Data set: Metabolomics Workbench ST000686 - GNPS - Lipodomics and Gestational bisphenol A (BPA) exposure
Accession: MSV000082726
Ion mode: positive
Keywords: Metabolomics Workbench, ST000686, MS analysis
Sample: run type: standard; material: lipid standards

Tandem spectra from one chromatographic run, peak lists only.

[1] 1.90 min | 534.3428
n         m/z       intensité
=============================
1         534.341   1.00
2         517.257   0.15
3         475.267   0.24
4         474.267   0.05
5         329.295   0.07
6         328.294   0.02
7         327.290   0.03
8         148.986   0.02
9         146.980   0.06
10        119.085   0.04

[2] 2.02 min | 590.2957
n         m/z       intensité
=============================
1         590.294   1.00
2         573.397   0.03
3         532.335   0.97
4         473.262   0.51
5         327.288   0.03
6         146.980   0.02
7         104.107   0.05

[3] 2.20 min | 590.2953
n         m/z       intensité
=============================
1         590.293   1.00
2         588.372   0.02
3         573.391   0.09
4         555.371   0.03
5         532.335   0.86
6         473.261   0.45
7         327.289   0.03
8         184.072   0.02
9         104.110   0.03
10        59.062    0.02

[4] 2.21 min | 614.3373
n         m/z       intensité
=============================
1         614.334   0.68
2         596.458   0.03
3         554.309   0.13
4         536.785   0.05
5         532.335   1.00
6         473.261   0.39
7         451.219   0.26
8         335.120   0.04
9         327.282   0.03
10        104.108   0.03

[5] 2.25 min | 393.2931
n         m/z       intensité
=============================
1         393.296   1.00
2         376.259   0.03
3         333.089   0.01
4         281.161   0.01
5         272.959   0.03
6         272.897   0.02
7         254.896   0.01
8         151.026   0.02
9         150.025   0.03
10        149.023   0.04

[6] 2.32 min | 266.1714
n         m/z       intensité
=============================
1         266.174   1.00
2         249.168   0.06
3         248.139   0.02
4         224.093   0.03
5         192.963   0.02
6         165.003   0.02
7         150.026   0.36
8         149.023   0.31
9         121.028   0.04
10        88.109    0.01

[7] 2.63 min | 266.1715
n         m/z       intensité
=============================
1         266.172   1.00
2         249.151   0.02
3         231.157   0.01
4         224.979   0.01
5         206.100   0.01
6         165.003   0.03
7         164.154   0.01
8         150.026   0.33
9         149.023   0.26
10        121.028   0.02

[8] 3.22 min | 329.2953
n         m/z       intensité
=============================
1         329.295   1.00
2         313.142   0.04
3         255.116   0.06
4         252.994   0.08
5         251.087   0.04
6         251.002   0.07
7         183.060   0.04
8         176.992   0.05
9         174.991   0.14
10        98.984    0.17

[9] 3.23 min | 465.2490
n         m/z       intensité
=============================
1         465.249   1.00
2         448.104   0.05
3         439.016   0.03
4         423.233   0.06
5         405.309   0.04
6         405.227   0.06
7         391.214   0.19
8         375.220   0.05
9         213.005   0.08
10        74.100    0.05

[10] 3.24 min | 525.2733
n         m/z       intensité
=============================
1         525.269   0.32
2         469.238   0.03
3         465.248   1.00
4         409.220   0.04
5         405.226   0.05
6         391.211   0.22
7         367.282   0.04
8         213.003   0.07

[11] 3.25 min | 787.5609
n         m/z       intensité
=============================
1         787.559   0.80
2         727.538   0.33
3         695.507   0.09
4         653.500   0.12
5         635.488   0.09
6         443.266   1.00
7         401.255   0.08
8         383.246   0.11
9         327.219   0.07
10        309.209   0.19

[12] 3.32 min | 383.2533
n         m/z       intensité
=============================
1         383.254   0.90
2         357.011   0.05
3         339.002   0.04
4         327.219   0.08
5         325.290   0.05
6         323.225   0.05
7         322.990   0.07
8         309.208   0.23
9         301.140   1.00
10        214.955   0.05

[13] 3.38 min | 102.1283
n         m/z       intensité
=============================
1         102.129   1.00
2         74.097    0.01
3         60.083    0.43
4         60.047    0.73
5         58.081    0.02
6         58.067    0.05

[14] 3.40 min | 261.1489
n         m/z       intensité
=============================
1         201.059   0.10
2         201.028   0.16
3         160.035   0.16
4         159.032   0.23
5         158.998   0.09
6         141.005   0.31
7         140.003   0.85
8         116.990   0.34
9         99.980    0.20
10        98.976    1.00

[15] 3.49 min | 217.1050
n         m/z       intensité
=============================
1         217.103   1.00
2         173.075   0.02
3         157.017   0.04
4         156.932   0.03
5         155.068   0.01
6         134.988   0.01
7         127.053   0.01
8         111.042   0.01
9         98.975    0.10
10        59.063    0.01

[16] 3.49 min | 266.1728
n         m/z       intensité
=============================
1         266.172   1.00
2         224.978   0.02
3         224.130   0.02
4         182.964   0.02
5         164.954   0.02
6         150.026   0.32
7         149.022   0.35
8         122.031   0.02
9         121.029   0.02
10        115.077   0.02

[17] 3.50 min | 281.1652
n         m/z       intensité
=============================
1         281.164   0.13
2         207.090   0.16
3         206.088   0.09
4         205.085   0.04
5         151.027   1.00
6         150.026   0.81
7         149.023   0.58
8         122.031   0.03
9         121.029   0.03
10        98.975    0.02

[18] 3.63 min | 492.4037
n         m/z       intensité
=============================
1         492.400   0.31
2         475.295   0.65
3         433.270   0.06
4         419.232   0.36
5         363.171   0.55
6         307.108   0.21
7         251.045   0.16
8         102.128   1.00
9         102.091   0.03
10        60.082    0.03

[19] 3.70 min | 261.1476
n         m/z       intensité
=============================
1         178.045   0.11
2         177.043   0.09
3         160.036   0.26
4         159.033   0.30
5         158.996   0.09
6         141.005   0.17
7         140.960   0.10
8         140.001   0.19
9         99.979    0.35
10        98.975    1.00

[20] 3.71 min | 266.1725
n         m/z       intensité
=============================
1         266.172   1.00
2         249.166   0.05
3         231.173   0.02
4         206.088   0.02
5         165.005   0.03
6         150.026   0.36
7         149.023   0.41
8         122.031   0.06
9         121.027   0.05
10        88.112    0.02

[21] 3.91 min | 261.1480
n         m/z       intensité
=============================
1         220.092   0.06
2         201.062   0.13
3         177.043   0.07
4         160.035   0.26
5         159.034   0.17
6         158.997   0.08
7         141.003   0.29
8         140.001   0.32
9         99.979    0.28
10        98.975    1.00

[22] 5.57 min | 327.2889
n         m/z       intensité
=============================
1         327.288   1.00
2         309.252   0.10
3         251.045   0.20
4         250.996   0.27
5         233.033   0.11
6         215.021   0.27
7         174.991   0.30
8         153.071   0.12
9         152.060   0.14
10        98.984    0.75

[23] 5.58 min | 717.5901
n         m/z       intensité
=============================
1         717.587   1.00
2         184.072   0.69

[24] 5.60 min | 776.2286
n         m/z       intensité
=============================
1         776.229   1.00
2         741.189   0.17
3         519.137   0.04
4         503.106   0.12
5         445.119   0.22
6         429.088   0.12
7         371.101   0.23
8         355.069   0.30
9         341.019   0.14
10        281.050   0.10

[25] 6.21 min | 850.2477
n         m/z       intensité
=============================
1         850.250   1.00
2         815.213   0.13
3         790.498   0.05
4         503.106   0.05
5         445.117   0.20
6         429.086   0.16
7         371.100   0.31
8         355.068   0.43
9         341.016   0.08
10        281.050   0.08

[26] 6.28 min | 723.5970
n         m/z       intensité
=============================
1         723.595   1.00
2         721.311   0.01
3         664.523   0.30
4         540.530   0.14
5         534.522   0.01
6         516.512   0.01
7         510.518   0.02

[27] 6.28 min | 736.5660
n         m/z       intensité
=============================
1         736.559   1.00
2         707.526   0.06
3         707.027   0.12
4         696.457   0.04
5         579.529   0.02
6         535.523   0.03
7         534.520   0.10
8         516.508   0.09
9         469.805   0.03
10        294.278   0.02

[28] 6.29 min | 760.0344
n         m/z       intensité
=============================
1         760.036   1.00
2         757.569   0.03
3         723.593   0.09
4         717.021   0.05
5         716.517   0.06
6         580.537   0.07
7         579.531   0.82
8         532.236   0.03
9         445.200   0.03
10        184.071   0.07

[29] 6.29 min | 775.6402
n         m/z       intensité
=============================
1         775.644   0.12
2         717.588   1.00
3         715.460   0.16
4         603.523   0.12
5         581.539   0.22
6         580.533   0.09
7         579.535   0.06
8         196.005   0.10
9         195.002   0.46
10        184.072   0.36

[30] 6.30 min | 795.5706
n         m/z       intensité
=============================
1         795.564   1.00
2         503.282   0.02
3         262.050   0.82
4         244.040   0.02
5         202.976   0.03
6         198.974   0.03

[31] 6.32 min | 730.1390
n         m/z       intensité
=============================
1         718.596   0.53
2         713.520   0.52
3         700.557   0.26
4         683.492   0.51
5         535.532   0.23
6         517.513   0.45
7         295.278   0.68
8         184.073   1.00
9         104.108   0.10

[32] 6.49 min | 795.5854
n         m/z       intensité
=============================
1         795.583   0.08
2         778.557   0.12
3         579.533   1.00

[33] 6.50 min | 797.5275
n         m/z       intensité
=============================
1         797.529   1.00
2         739.570   0.73
3         680.496   0.31
4         581.540   0.04
5         580.538   0.02
6         556.504   0.13

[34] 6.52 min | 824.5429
n         m/z       intensité
=============================
1         824.548   1.00
2         739.572   0.94
3         737.445   0.04
4         680.497   0.32
5         556.506   0.10
6         554.216   0.21

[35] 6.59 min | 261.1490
n         m/z       intensité
=============================
1         201.060   0.14
2         201.026   0.19
3         178.048   0.15
4         160.036   0.21
5         159.032   0.26
6         141.006   0.30
7         140.000   0.25
8         116.985   0.14
9         99.979    0.13
10        98.975    1.00

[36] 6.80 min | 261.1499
n         m/z       intensité
=============================
1         242.967   0.21
2         201.061   0.08
3         160.035   0.38
4         159.032   0.19
5         158.995   0.08
6         141.006   0.11
7         140.963   0.11
8         140.000   0.26
9         99.979    0.22
10        98.975    1.00

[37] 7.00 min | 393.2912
n         m/z       intensité
=============================
1         393.296   1.00
2         281.162   0.03
3         280.162   0.04
4         169.039   0.06
5         168.037   0.05
6         167.034   0.04
7         151.028   0.27
8         150.026   0.39
9         149.022   0.44
10        71.086    0.02

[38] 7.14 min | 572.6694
n         m/z       intensité
=============================
1         572.662   0.18
2         563.503   0.18
3         542.469   0.18
4         536.495   0.24
5         411.343   0.15
6         383.313   0.52
7         334.269   0.19
8         334.238   0.09
9         264.267   1.00
10        215.129   0.11

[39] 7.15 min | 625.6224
n         m/z       intensité
=============================
1         625.622   1.00
2         552.536   0.21
3         534.524   0.58
4         516.513   0.02
5         504.506   0.06
6         445.192   0.01
7         282.277   0.04
8         264.267   0.23
9         74.098    0.28

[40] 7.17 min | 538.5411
n         m/z       intensité
=============================
1         538.536   1.00
2         520.527   0.10
3         283.281   0.12
4         282.279   0.13
5         268.284   0.05
6         267.276   0.15
7         266.274   0.21
8         265.270   0.21
9         264.266   0.07
10        253.271   0.04

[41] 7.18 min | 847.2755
n         m/z       intensité
=============================
1         847.269   1.00
2         576.523   0.01
3         572.008   0.14
4         571.506   0.34
5         563.004   0.02
6         562.502   0.03
7         548.001   0.01
8         547.492   0.02
9         535.496   0.01
10        264.269   0.01

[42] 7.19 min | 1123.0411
n         m/z       intensité
=============================
1         1123.035  0.45
2         847.773   0.72
3         847.270   1.00
4         572.009   0.03
5         571.508   0.12
6         558.544   0.25

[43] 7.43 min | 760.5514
n         m/z       intensité
=============================
1         760.549   1.00
2         758.502   0.05
3         739.031   0.04
4         715.456   0.05
5         671.310   0.06
6         628.267   0.07
7         580.534   0.06
8         579.534   0.35
9         492.344   0.12
10        445.202   0.04

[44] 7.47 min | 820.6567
n         m/z       intensité
=============================
1         820.652   0.20
2         762.599   1.00
3         760.510   0.06
4         184.072   0.15

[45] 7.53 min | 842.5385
n         m/z       intensité
=============================
1         842.541   1.00
2         784.583   0.56
3         725.508   0.13
4         601.516   0.06
5         579.532   0.02
6         146.981   0.01

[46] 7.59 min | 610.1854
n         m/z       intensité
=============================
1         610.183   1.00
2         577.124   0.03
3         575.503   0.04
4         415.036   0.05
5         400.982   0.06
6         355.069   0.60
7         299.058   0.03
8         281.051   0.10
9         266.999   0.09
10        221.083   0.09

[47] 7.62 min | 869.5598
n         m/z       intensité
=============================
1         869.559   1.00
2         784.581   0.71
3         725.507   0.12
4         601.515   0.05
5         579.535   0.02

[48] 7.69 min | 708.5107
n         m/z       intensité
=============================
1         708.510   1.00
2         663.454   0.43
3         607.394   0.17
4         579.550   0.04
5         551.331   0.20
6         495.289   0.03
7         495.265   0.15
8         311.288   0.02

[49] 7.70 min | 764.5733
n         m/z       intensité
=============================
1         762.122   0.03
2         579.533   1.00
3         186.078   0.10
4         185.076   0.24
5         184.072   0.97
6         102.128   0.16

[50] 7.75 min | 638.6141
n         m/z       intensité
=============================
1         638.607   1.00
2         603.535   0.01
3         565.573   0.01
4         562.550   0.01
5         439.202   0.01
6         356.355   0.01
7         311.294   0.17
8         297.275   0.01
9         283.262   0.16
10        59.063    0.01

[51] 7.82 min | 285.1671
n         m/z       intensité
=============================
1         285.166   1.00
2         268.162   0.11
3         229.104   0.27
4         225.063   0.10
5         199.024   0.16
6         183.952   0.06
7         181.012   0.20
8         173.044   0.07
9         165.002   0.19
10        155.031   0.11

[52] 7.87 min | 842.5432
n         m/z       intensité
=============================
1         842.539   1.00
2         800.485   0.01
3         792.553   0.03
4         784.582   0.57
5         725.505   0.14
6         601.512   0.07
7         579.530   0.04
8         146.981   0.01

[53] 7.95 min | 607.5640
n         m/z       intensité
=============================
1         607.564   1.00
2         605.615   0.01
3         551.326   0.03
4         495.263   0.03
5         439.204   0.01
6         281.279   0.01
7         57.076    0.01

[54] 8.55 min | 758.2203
n         m/z       intensité
=============================
1         758.220   1.00
2         503.106   0.14
3         429.087   0.10
4         415.036   0.07
5         359.028   0.02
6         355.069   0.06
7         341.017   0.07
8         299.061   0.04
9         281.050   0.16
10        221.083   0.04

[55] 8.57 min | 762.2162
n         m/z       intensité
=============================
1         762.217   1.00
2         507.102   0.04
3         506.105   0.03
4         505.104   0.04
5         431.085   0.04
6         343.014   0.03
7         283.048   0.06
8         282.051   0.03
9         281.050   0.04
10        184.072   0.33

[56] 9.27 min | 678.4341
n         m/z       intensité
=============================
1         643.636   1.00
2         642.635   0.08
3         641.627   0.05
4         363.359   0.04
5         362.358   0.06
6         361.354   0.06
7         360.352   0.02

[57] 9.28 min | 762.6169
n         m/z       intensité
=============================
1         702.598   0.07
2         680.618   1.00
3         343.257   0.02
4         184.072   0.17

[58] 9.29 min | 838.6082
n         m/z       intensité
=============================
1         838.612   0.59
2         791.556   0.03
3         778.585   1.00
4         773.542   0.07
5         761.500   0.05
6         680.617   0.05
7         498.306   0.02
8         419.244   0.11

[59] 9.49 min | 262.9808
n         m/z       intensité
=============================
1         262.981   1.00
2         203.111   0.44
3         162.006   0.13
4         161.066   0.25
5         143.054   0.53
6         142.977   0.31
7         132.137   0.32
8         104.992   0.51
9         101.950   0.20
10        101.009   0.30

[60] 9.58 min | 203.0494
n         m/z       intensité
=============================
1         203.052   1.00
2         161.093   0.15
3         161.065   0.15
4         143.055   0.51
5         143.018   0.17
6         111.004   0.15
7         102.130   0.16
8         101.950   0.15
9         101.009   0.75
10        82.999    0.36

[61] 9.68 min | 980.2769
n         m/z       intensité
=============================
1         980.276   1.00
2         860.575   0.03
3         503.106   0.11
4         429.088   0.14
5         359.026   0.03
6         355.069   0.09
7         341.018   0.03
8         299.062   0.02
9         281.049   0.07
10        221.083   0.05

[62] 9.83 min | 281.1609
n         m/z       intensité
=============================
1         207.091   0.13
2         206.088   0.07
3         205.086   0.03
4         161.035   0.03
5         151.028   1.00
6         150.026   0.78
7         149.022   0.60
8         123.033   0.04
9         122.032   0.04
10        121.028   0.05

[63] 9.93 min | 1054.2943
n         m/z       intensité
=============================
1         1054.294  1.00
2         1037.261  0.02
3         503.104   0.06
4         429.087   0.08
5         415.035   0.02
6         355.069   0.17
7         341.018   0.02
8         299.061   0.02
9         281.050   0.05
10        221.084   0.02

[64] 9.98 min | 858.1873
n         m/z       intensité
=============================
1         858.186   1.00
2         828.656   0.02
3         822.415   0.03
4         798.666   0.01
5         798.471   0.02
6         797.862   0.02
7         785.670   0.02
8         737.432   0.03
9         569.752   0.02
10        548.770   0.01

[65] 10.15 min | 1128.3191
n         m/z       intensité
=============================
1         1128.315  1.00
2         1111.288  0.03
3         577.126   0.01
4         503.106   0.04
5         429.088   0.12
6         355.069   0.11
7         341.017   0.02
8         295.102   0.02
9         281.050   0.03
10        221.083   0.03

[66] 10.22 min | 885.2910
n         m/z       intensité
=============================
1         885.289   1.00
2         613.891   0.09
3         612.884   0.22
4         611.875   0.02
5         582.837   0.03
6         581.835   0.25
7         580.829   0.41
8         579.821   0.04

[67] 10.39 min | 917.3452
n         m/z       intensité
=============================
1         917.343   0.99
2         614.893   0.09
3         613.891   0.74
4         612.884   1.00
5         611.879   0.14

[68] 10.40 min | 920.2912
n         m/z       intensité
=============================
1         920.293   1.00
2         917.348   0.01
3         616.900   0.02
4         615.898   0.44
5         614.894   0.38
6         613.891   0.16
7         612.884   0.02

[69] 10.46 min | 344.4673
n         m/z       intensité
=============================
1         328.088   0.12
2         327.203   0.56
3         327.080   1.00
4         262.995   0.08
5         251.046   0.10
6         233.037   0.07
7         187.030   0.09
8         133.085   0.11
9         98.985    0.06
10        89.060    0.16

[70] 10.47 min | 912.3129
n         m/z       intensité
=============================
1         912.316   1.00
2         614.889   0.01
3         613.889   0.03
4         612.884   0.06
5         611.877   0.12
6         610.871   0.16
7         609.866   0.21
8         608.859   0.23
9         607.853   0.19
10        606.848   0.02

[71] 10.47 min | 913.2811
n         m/z       intensité
=============================
1         614.892   0.02
2         613.890   0.13
3         612.884   0.32
4         611.878   0.54
5         610.872   0.81
6         609.865   1.00
7         608.859   0.79
8         607.850   0.08

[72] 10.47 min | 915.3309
n         m/z       intensité
=============================
1         915.332   1.00
2         912.383   0.01
3         614.896   0.01
4         613.891   0.10
5         612.885   0.28
6         611.879   0.42
7         610.873   0.41
8         609.866   0.04

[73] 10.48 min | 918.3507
n         m/z       intensité
=============================
1         918.347   1.00
2         614.896   0.16
3         613.892   0.88
4         612.886   0.15

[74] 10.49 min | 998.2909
n         m/z       intensité
=============================
1         998.288   1.00
2         978.674   0.02
3         938.615   0.01
4         937.264   0.02
5         916.270   0.02
6         913.446   0.01
7         897.698   0.03
8         613.898   0.05
9         612.887   0.12
10        100.113   0.02

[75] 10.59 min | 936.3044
n         m/z       intensité
=============================
1         936.316   1.00
2         933.310   0.01
3         919.776   0.01
4         894.614   0.01
5         859.710   0.01
6         631.924   0.04
7         630.921   0.03
8         615.899   0.02
9         614.895   0.02
10        613.890   0.01

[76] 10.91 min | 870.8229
n         m/z       intensité
=============================
1         870.830   1.00
2         583.546   0.26
3         582.543   0.50
4         581.541   0.36
5         580.537   0.14
6         579.530   0.03

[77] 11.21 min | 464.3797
n         m/z       intensité
=============================
1         464.373   1.00
2         447.331   0.12
3         447.116   0.47
4         446.306   0.14
5         429.092   0.24
6         343.019   0.30
7         223.065   0.11
8         207.032   0.14
9         171.137   0.33
10        74.098    0.94

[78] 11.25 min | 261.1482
n         m/z       intensité
=============================
1         244.123   0.10
2         242.973   0.18
3         201.062   0.18
4         200.930   0.16
5         160.035   0.23
6         159.031   0.31
7         141.004   0.27
8         140.001   0.33
9         99.978    0.29
10        98.975    1.00

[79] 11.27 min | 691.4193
n         m/z       intensité
=============================
1         691.417   0.27
2         413.266   1.00
3         301.140   0.34

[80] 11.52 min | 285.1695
n         m/z       intensité
=============================
1         285.166   1.00
2         229.102   0.13
3         225.091   0.04
4         199.028   0.05
5         183.953   0.05
6         183.013   0.04
7         181.011   0.08
8         173.043   0.04
9         165.003   0.21
10        155.029   0.29

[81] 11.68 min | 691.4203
n         m/z       intensité
=============================
1         691.417   0.26
2         413.265   1.00
3         301.140   0.37
